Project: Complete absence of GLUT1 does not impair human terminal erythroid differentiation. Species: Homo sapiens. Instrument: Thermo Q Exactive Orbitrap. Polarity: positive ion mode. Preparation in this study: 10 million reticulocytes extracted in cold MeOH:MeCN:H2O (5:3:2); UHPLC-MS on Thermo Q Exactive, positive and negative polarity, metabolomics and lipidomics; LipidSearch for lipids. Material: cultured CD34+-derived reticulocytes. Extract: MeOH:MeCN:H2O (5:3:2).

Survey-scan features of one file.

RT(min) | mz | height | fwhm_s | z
1.73 | 159.0837 | 2.5e5 | 4 | 1
1.73 | 520.3328 | 1.7e5 | 1 | -
1.73 | 99.0810 | 1.3e5 | 3 | -
1.73 | 144.0656 | 1.1e5 | 4 | -
1.73 | 160.0428 | 1.0e5 | 2 | -
1.73 | 199.0752 | 8.5e4 | 70 | -
1.73 | 258.0972 | 7.3e4 | 2 | -
1.73 | 441.1437 | 4.6e4 | 2 | -
1.73 | 77.0062 | 1.9e4 | 4 | -
1.73 | 117.1026 | 1.8e4 | 6 | -
1.73 | 166.0500 | 2.4e5 | 2 | -
1.73 | 138.0550 | 1.9e5 | 2 | -
1.73 | 198.0761 | 9.4e4 | 4 | -
1.73 | 245.0920 | 8.0e4 | 1 | -
1.73 | 562.3432 | 7.3e4 | 1 | -
1.73 | 584.3563 | 7.2e4 | 2 | -
1.74 | 628.3829 | 5.9e4 | 1 | -
1.74 | 136.0757 | 2.9e4 | 7 | -
1.75 | 91.0397 | 1.2e5 | 3 | -
1.75 | 110.5221 | 6.4e4 | 2 | -
1.75 | 215.1267 | 4.6e4 | 3 | -
1.75 | 462.1902 | 4.3e4 | 2 | -
1.75 | 208.0605 | 4.1e4 | 1 | -
1.75 | 189.1485 | 3.7e4 | 2 | -
1.75 | 274.0921 | 3.4e4 | 2 | -
1.75 | 185.1177 | 2.1e4 | 4 | -
1.75 | 171.1380 | 1.3e5 | 2 | -
1.75 | 118.0323 | 1.2e5 | 4 | -
1.75 | 211.1306 | 5.2e4 | 2 | -
1.75 | 459.2565 | 4.3e4 | 2 | -
1.75 | 125.0599 | 3.7e4 | 9 | -
1.75 | 239.1754 | 3.4e4 | 3 | -
1.75 | 363.1185 | 3.2e4 | 4 | -
1.76 | 102.0919 | 2.6e5 | 2 | -
1.76 | 282.1911 | 2.1e5 | 1 | -
1.76 | 90.5265 | 2.1e5 | 9 | -
1.76 | 377.1342 | 2.9e4 | 3 | -
1.76 | 94.5461 | 2.0e4 | 5 | -
1.77 | 213.1418 | 2.2e5 | 3 | -
1.77 | 251.1026 | 1.1e5 | 2 | -
1.77 | 154.0863 | 1.1e5 | 3 | -
1.77 | 171.0989 | 6.6e4 | 2 | -
1.77 | 319.1289 | 5.0e4 | 2 | -
1.77 | 227.1278 | 3.9e4 | 4 | -
1.77 | 209.1147 | 3.3e4 | 7 | -
1.77 | 202.1258 | 3.3e4 | 5 | -
1.77 | 223.0937 | 2.8e4 | 9 | -
1.77 | 185.0810 | 1.9e4 | 4 | -
1.78 | 123.1171 | 2.1e5 | 2 | -
1.78 | 194.0813 | 1.3e5 | 2 | -
1.78 | 377.0454 | 9.5e4 | 2 | -
1.78 | 107.0860 | 9.3e4 | 2 | -
1.78 | 301.1180 | 8.9e4 | 4 | -
1.78 | 255.1201 | 6.0e4 | 2 | -
1.78 | 116.1073 | 5.7e4 | 5 | -
1.78 | 76.0402 | 5.4e4 | 6 | -
1.78 | 345.2271 | 4.8e4 | 2 | -
1.78 | 470.1308 | 4.7e4 | 2 | -
1.78 | 209.0784 | 3.6e4 | 2 | -
1.78 | 217.9567 | 1.9e4 | 2 | -
1.78 | 385.2193 | 2.1e5 | 3 | -
1.78 | 124.0759 | 2.0e5 | 2 | -
1.78 | 94.0457 | 1.7e5 | 13 | -
1.78 | 102.0344 | 1.3e5 | 9 | -
1.78 | 183.1017 | 9.3e4 | 3 | -
1.78 | 111.0808 | 7.6e4 | 8 | -
1.78 | 363.2374 | 6.6e4 | 3 | -
1.78 | 169.0859 | 5.5e4 | 5 | -
1.78 | 129.0912 | 4.9e4 | 5 | -
1.78 | 157.0862 | 3.2e4 | 2 | -
1.79 | 537.1715 | 2.4e5 | 1 | -
1.79 | 259.0373 | 2.4e5 | 1 | -
1.79 | 144.0807 | 2.2e5 | 1 | -
1.79 | 172.5305 | 2.1e5 | 1 | -
1.79 | 81.5213 | 1.8e5 | 7 | -
1.79 | 171.5303 | 1.6e5 | 1 | -
1.79 | 570.2471 | 1.6e5 | 1 | -
1.79 | 549.1272 | 1.4e5 | 1 | -
1.79 | 211.0865 | 1.4e5 | 1 | -
1.79 | 469.1232 | 1.3e5 | 2 | 2
1.79 | 142.0651 | 1.2e5 | 1 | -
1.79 | 337.0032 | 1.1e5 | 2 | -
1.79 | 342.0530 | 1.0e5 | 1 | -
1.79 | 300.0427 | 9.5e4 | 1 | -
1.79 | 308.0907 | 9.4e4 | 15 | -
1.79 | 143.0724 | 9.2e4 | 1 | -
1.79 | 230.0811 | 9.1e4 | 1 | -
1.79 | 257.1677 | 9.0e4 | 2 | -
1.79 | 160.0425 | 8.9e4 | 1 | -
1.79 | 300.0636 | 8.8e4 | 1 | -
1.79 | 155.1066 | 8.8e4 | 3 | -
1.79 | 160.0757 | 8.5e4 | 1 | -
1.79 | 123.0807 | 8.2e4 | 8 | -
1.79 | 172.1331 | 8.1e4 | 2 | -
1.79 | 88.5098 | 7.7e4 | 6 | -
1.79 | 173.5283 | 6.7e4 | 1 | -
1.79 | 302.1021 | 5.5e4 | 2 | -
1.79 | 307.0451 | 5.0e4 | 2 | -
1.79 | 569.1087 | 4.6e4 | 1 | -
1.79 | 383.0562 | 4.4e4 | 1 | -
1.79 | 185.1536 | 4.2e4 | 3 | -
1.79 | 142.1106 | 3.8e4 | 6 | -
1.79 | 115.0771 | 3.7e4 | 2 | -
1.79 | 137.0961 | 3.6e4 | 11 | -
1.79 | 149.1324 | 3.5e4 | 79 | -
1.79 | 196.0604 | 3.5e4 | 2 | -
1.79 | 463.1299 | 3.4e4 | 2 | -
1.79 | 369.0141 | 3.3e4 | 2 | -
1.79 | 139.0753 | 3.1e4 | 10 | -
1.79 | 167.1430 | 2.9e4 | 7 | -
1.79 | 193.1223 | 2.8e4 | 9 | -
1.79 | 255.1577 | 2.6e4 | 6 | -
1.79 | 135.0806 | 2.5e4 | 7 | -
1.79 | 181.1222 | 2.5e4 | 12 | -
1.79 | 95.0445 | 2.3e4 | 10 | -
1.80 | 140.0818 | 2.4e5 | 3 | -
1.80 | 584.2628 | 1.9e5 | 1 | -
1.80 | 117.0578 | 1.5e5 | 1 | -
1.80 | 268.1704 | 1.1e5 | 1 | -
1.80 | 344.0532 | 1.0e5 | 1 | -
1.80 | 68.9943 | 9.7e4 | 8 | -
1.80 | 441.2454 | 8.6e4 | 3 | -
1.80 | 261.0329 | 7.2e4 | 1 | -
1.80 | 90.0090 | 7.0e4 | 3 | -
1.80 | 115.0545 | 6.2e4 | 1 | -
1.80 | 261.0875 | 5.1e4 | 9 | -
1.80 | 339.0022 | 4.5e4 | 2 | -
1.80 | 91.0551 | 3.1e4 | 3 | -
1.80 | 267.1202 | 3.0e4 | 7 | -
1.80 | 151.0754 | 2.9e4 | 5 | -
1.80 | 295.1514 | 2.9e4 | 3 | -
1.80 | 93.0705 | 2.6e4 | 8 | -
1.80 | 113.0601 | 5.6e4 | 11 | -
1.80 | 474.6757 | 4.5e4 | 4 | -
1.80 | 125.9643 | 4.2e4 | 8 | -
1.80 | 199.0966 | 2.9e4 | 5 | -
1.80 | 91.0064 | 2.8e4 | 7 | -
1.80 | 124.9565 | 2.4e4 | 8 | -
1.80 | 155.9919 | 1.7e4 | 5 | -
1.81 | 123.0442 | 9.0e4 | 2 | -
1.81 | 273.1669 | 8.1e4 | 2 | -
1.81 | 251.1850 | 7.7e4 | 2 | -
1.81 | 112.5194 | 6.0e4 | 7 | -
1.81 | 123.0406 | 4.7e4 | 12 | -
1.81 | 441.2790 | 4.4e4 | 2 | -
1.81 | 167.0128 | 3.4e4 | 10 | -
1.81 | 119.0139 | 3.4e4 | 16 | -
1.81 | 122.0603 | 3.3e4 | 5 | -
1.81 | 211.0949 | 3.1e4 | 2 | -
1.81 | 133.9747 | 3.1e4 | 16 | -
1.81 | 255.0582 | 2.8e4 | 3 | -
1.81 | 101.0112 | 2.2e4 | 6 | -
1.82 | 81.0706 | 2.0e5 | 2 | -
1.82 | 98.0141 | 1.2e5 | 7 | -
1.82 | 112.9671 | 1.2e5 | 10 | -
1.82 | 95.0861 | 1.0e5 | 7 | -
1.82 | 356.3631 | 8.6e4 | 1 | -
1.82 | 125.0963 | 7.7e4 | 6 | -
1.82 | 100.0144 | 7.3e4 | 6 | -
1.82 | 171.1017 | 7.1e4 | 3 | -
1.82 | 88.0049 | 5.3e4 | 6 | -
1.82 | 153.0910 | 4.7e4 | 11 | -
1.82 | 100.0117 | 3.9e4 | 16 | -
1.82 | 253.1408 | 3.9e4 | 6 | -
1.82 | 146.1651 | 3.3e4 | 3 | -
1.82 | 209.1534 | 2.9e4 | 11 | -
1.82 | 313.1618 | 2.8e4 | 2 | -
1.82 | 240.1091 | 2.7e4 | 12 | -
1.82 | 223.1804 | 2.6e4 | 4 | -
1.82 | 309.1668 | 2.3e4 | 4 | -
1.82 | 111.9848 | 2.1e4 | 4 | -
1.82 | 198.1488 | 1.8e5 | 2 | -
1.82 | 116.9722 | 1.4e5 | 10 | -
1.82 | 269.1355 | 1.0e5 | 2 | -
1.82 | 229.1433 | 8.2e4 | 2 | -
1.82 | 222.0759 | 7.1e4 | 2 | -
1.82 | 135.1168 | 6.8e4 | 7 | -
1.82 | 339.1411 | 6.0e4 | 2 | -
1.82 | 99.0142 | 5.7e4 | 3 | -
1.82 | 174.9533 | 5.3e4 | 13 | -
1.82 | 152.9948 | 4.4e4 | 11 | -
1.82 | 334.1855 | 3.2e4 | 2 | -
1.82 | 91.0580 | 3.0e4 | 8 | -
1.82 | 178.1226 | 2.1e4 | 8 | -
1.82 | 89.0026 | 2.0e4 | 5 | -
1.82 | 281.1731 | 1.9e4 | 9 | -
1.83 | 172.9563 | 1.6e5 | 10 | -
1.83 | 153.0546 | 4.0e4 | 3 | -
1.83 | 333.1441 | 3.5e4 | 3 | -
1.83 | 497.3426 | 3.4e4 | 9 | -
1.83 | 90.0920 | 2.2e4 | 9 | -
1.83 | 116.9623 | 2.2e4 | 16 | -
1.83 | 167.9984 | 2.1e4 | 8 | -
1.84 | 182.9851 | 2.5e5 | 13 | -
1.84 | 174.0401 | 2.0e5 | 2 | -
1.84 | 192.0505 | 1.8e5 | 2 | -
1.84 | 110.5221 | 1.6e5 | 11 | -
1.84 | 225.0427 | 1.3e5 | 2 | -
1.84 | 168.0550 | 1.2e5 | 2 | -
1.84 | 89.0090 | 1.2e5 | 6 | -
